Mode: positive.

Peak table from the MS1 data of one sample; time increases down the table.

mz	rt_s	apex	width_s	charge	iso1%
223.096	331	2.1e5	57	-	-
271.973	331	2.0e5	28	-	-
208.944	331	2.0e5	41	-	-
236.957	331	2.0e5	32	-	-
210.060	331	1.7e5	16	-	-
145.483	334	1.2e6	13	-	-
279.159	334	7.7e5	22	-	-
352.024	334	5.1e5	19	-	-
291.951	334	5.0e5	32	-	-
252.962	334	4.5e5	16	-	-
200.991	334	4.2e5	28	-	-
209.981	334	4.2e5	25	-	-
262.938	334	3.3e5	41	-	-
283.299	334	2.5e5	35	-	-
167.013	334	2.0e5	22	-	-
173.030	334	1.6e5	44	-	-
217.003	338	1.2e6	19	-	-
224.012	338	8.6e5	13	-	-
113.992	338	7.8e5	16	-	-
234.943	338	7.4e5	25	-	-
214.003	338	5.5e5	32	-	-
279.909	338	3.8e5	38	-	-
254.945	338	3.7e5	113	-	-
232.980	338	2.9e5	69	-	-
439.221	338	2.7e5	35	-	-
185.989	338	2.6e5	63	-	-
212.939	338	2.3e5	50	-	-
231.990	338	1.7e5	32	-	-
213.185	338	1.7e5	19	-	-
419.304	338	1.7e5	50	-	-
266.244	341	1.2e6	25	-	-
158.961	341	1.1e6	35	-	-
237.938	341	9.3e5	25	-	-
169.977	341	7.3e5	19	-	-
262.987	341	4.8e5	63	-	-
243.978	341	4.4e5	47	-	-
202.078	341	4.4e5	22	-	-
234.952	341	4.1e5	25	-	-
186.058	341	4.1e5	19	-	-
305.931	341	3.7e5	132	-	-
257.928	341	3.7e5	54	-	-
353.866	341	3.5e5	32	-	-
447.173	341	3.2e5	76	-	-
181.988	341	3.0e5	22	-	-
272.931	341	2.5e5	170	-	-
200.996	341	2.0e5	44	-	-
397.191	344	7.6e5	50	-	-
200.991	344	5.6e5	19	-	-
421.322	344	4.3e5	50	-	-
232.980	344	3.9e5	16	-	-
434.852	344	3.4e5	205	-	-
228.980	344	2.7e5	76	-	-
172.977	344	2.3e5	202	-	-
244.227	344	1.8e5	22	-	-
327.908	344	1.7e5	16	-	-
100.655	344	1.7e5	107	-	-
215.982	344	1.7e5	32	-	-
223.988	347	1.3e6	47	-	-
235.980	347	1.0e6	22	-	-
309.937	347	9.9e5	28	-	-
200.972	347	6.9e5	35	-	-
255.232	347	6.7e5	22	-	-
283.263	347	6.6e5	32	-	-
199.997	347	6.4e5	19	-	-
262.947	347	4.8e5	22	-	-
209.981	347	4.8e5	19	-	-
249.970	347	4.3e5	35	-	-
214.090	347	4.0e5	32	-	-
197.992	347	4.0e5	22	-	-
285.962	347	3.1e5	25	-	-
232.962	347	2.6e5	60	-	-
255.952	347	1.9e5	19	-	-
113.991	350	9.3e5	337	-	-
224.012	350	8.3e5	16	-	-
257.968	350	7.4e5	38	-	-
332.978	350	5.8e5	76	-	-
214.003	350	4.8e5	13	-	-
318.853	350	4.7e5	57	-	-
252.962	350	4.1e5	32	-	-
241.216	350	3.6e5	22	-	-
167.013	350	2.9e5	19	-	-
256.946	350	2.5e5	91	-	-
213.018	350	2.1e5	82	-	-
207.985	353	1.1e6	38	-	-
397.191	353	5.9e5	19	-	-
102.548	353	4.7e5	13	-	-
414.841	353	4.1e5	151	-	-
229.987	353	3.6e5	47	-	-
250.960	353	2.9e5	25	-	-
253.965	353	2.9e5	50	-	-
227.200	353	2.4e5	22	-	-
210.061	353	2.3e5	22	-	-
171.993	353	2.0e5	76	-	-
188.070	357	9.9e5	13	-	-
258.977	357	8.2e5	13	-	-
394.127	357	7.9e5	9	-	-
227.079	357	4.9e5	9	-	-
223.064	357	3.1e5	22	-	-
299.258	357	1.9e5	25	-	-
223.907	357	1.8e5	47	-	-
209.091	360	8.1e5	19	-	-
188.069	360	8.0e5	16	-	-
253.082	360	7.9e5	13	-	-
209.090	360	5.8e5	16	-	-
209.092	360	5.6e5	19	-	-
237.084	360	5.5e5	16	-	-
400.002	360	4.0e5	13	-	-
304.014	360	4.0e5	25	-	-
265.036	360	3.8e5	28	-	-
141.958	360	3.2e5	25	-	-
305.022	360	2.0e5	13	-	-
319.861	360	1.9e5	25	-	-
145.478	363	1.3e6	16	-	-
237.086	363	7.6e5	19	-	-
146.060	363	4.5e5	19	-	-
215.983	363	2.9e5	47	-	-
234.942	363	2.8e5	25	-	-
227.200	363	2.2e5	32	-	-
224.988	363	1.7e5	28	-	-
297.242	363	1.6e5	28	-	-
113.992	366	9.2e5	32	-	-
309.937	366	9.1e5	16	-	-
257.968	366	6.7e5	13	-	-
255.232	366	4.9e5	19	-	-
195.912	366	2.6e5	63	-	-
232.967	366	2.2e5	28	-	-
256.235	366	2.2e5	66	-	-
235.179	369	7.9e5	16	-	-
232.980	369	3.9e5	28	-	-
262.938	369	3.2e5	38	-	-
269.211	369	2.9e5	16	-	-
312.920	369	2.8e5	76	-	-
204.966	369	2.7e5	60	-	-
252.953	369	2.7e5	28	-	-
279.962	369	1.9e5	16	-	-
434.334	369	1.9e5	25	-	-
145.929	369	1.6e5	32	-	-
117.590	372	1.0e6	9	-	-
271.964	372	5.4e5	41	-	-
265.037	372	5.3e5	19	-	-
360.132	372	4.1e5	13	-	-
285.962	372	3.8e5	54	-	-
449.814	372	3.8e5	91	-	-
234.952	372	3.5e5	41	-	-
262.987	372	2.5e5	41	-	-
257.949	372	2.2e5	69	-	-
267.247	372	2.1e5	22	-	-
285.066	372	2.0e5	25	-	-
336.301	375	1.3e6	16	-	-
304.892	375	1.1e6	38	-	-
331.885	375	8.1e5	113	-	-
237.939	375	7.9e5	19	-	-
117.591	375	7.0e5	16	-	-
254.946	375	6.8e5	25	-	-
141.958	375	4.6e5	57	-	-
186.058	375	3.2e5	63	-	-
236.178	375	3.0e5	16	-	-
238.943	375	2.6e5	60	-	-
256.946	375	2.5e5	69	-	-
369.160	375	2.1e5	19	-	-
127.475	375	2.0e5	69	-	-
283.299	375	1.6e5	19	-	-
309.937	379	9.8e5	13	-	-
264.930	379	5.0e5	35	-	-
296.905	379	4.9e5	25	-	-
258.886	379	4.3e5	22	-	-
252.962	379	3.9e5	69	-	-
183.014	379	3.7e5	16	-	-
202.951	379	3.2e5	28	-	-
447.173	379	2.7e5	25	-	-
277.961	379	2.7e5	120	-	-
239.225	379	2.4e5	101	-	-
297.315	379	2.3e5	13	-	-
282.064	379	2.3e5	28	-	-
279.159	382	8.0e5	22	-	-
145.475	382	7.1e5	28	-	-
118.470	382	5.9e5	47	-	-
237.938	382	5.6e5	19	-	-
260.975	382	3.0e5	66	-	-
243.978	382	2.9e5	110	-	-
427.378	382	2.9e5	32	-	-
381.861	382	2.5e5	25	-	-
308.887	382	2.1e5	82	-	-
419.304	382	1.7e5	41	-	-
145.475	385	1.3e6	19	-	-
391.284	385	9.8e5	22	-	-
433.331	385	6.9e5	192	-	-
393.220	385	5.5e5	202	-	-
286.881	385	5.3e5	28	-	-
195.993	385	4.4e5	25	-	-
241.216	385	3.9e5	19	-	-
421.322	385	3.3e5	60	-	-
244.973	385	2.1e5	19	-	-
250.960	385	2.0e5	35	-	-
204.008	385	1.8e5	16	-	-
177.041	388	9.3e5	13	-	-
177.039	388	4.6e5	13	-	-
232.980	388	4.0e5	19	-	-
258.886	388	3.7e5	25	-	-
269.247	388	3.7e5	50	-	-
